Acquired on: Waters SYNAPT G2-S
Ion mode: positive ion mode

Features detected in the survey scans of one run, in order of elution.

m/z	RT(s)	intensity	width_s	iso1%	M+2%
144.992	32	2.6e3	11	-	-
130.086	35	5.8e3	20	-	-
110.071	35	3.0e3	31	-	-
114.066	40	3.7e5	16	-	-
160.097	40	1.7e5	20	-	-
141.066	40	4.9e4	20	-	-
118.086	40	3.6e4	20	-	-
162.112	40	3.5e4	20	-	-
144.102	44	2.9e6	12	6	-
124.087	44	8.6e3	20	-	-
182.058	44	7.0e3	24	-	-
171.077	44	5.9e3	12	-	-
164.921	44	5.8e3	20	-	-
110.060	44	5.0e3	12	-	-
187.058	44	4.6e3	12	-	-
132.066	44	4.4e3	12	-	-
277.090	44	4.0e3	12	-	-
102.055	44	3.4e3	12	-	-
244.078	44	2.3e3	12	-	-
229.155	48	1.3e6	16	-	-
153.066	48	1.2e5	20	-	-
142.086	48	7.3e4	12	-	-
146.081	48	2.9e4	16	6	-
182.080	48	2.2e4	16	-	-
144.066	48	1.6e4	16	-	-
100.076	48	1.4e4	16	-	-
184.059	48	1.1e4	12	-	-
130.050	48	9.4e3	12	-	-
116.071	48	9.1e3	16	-	-
128.071	48	8.9e3	16	-	-
231.097	48	8.3e3	12	-	-
143.118	48	8.0e3	12	-	-
248.112	48	7.1e3	16	-	-
112.039	48	6.9e3	12	-	-
183.076	48	6.9e3	17	-	-
125.071	48	6.7e3	16	-	-
152.070	48	5.5e3	20	-	-
114.055	48	4.3e3	12	-	-
112.051	48	4.1e3	40	-	-
173.092	48	4.1e3	16	-	-
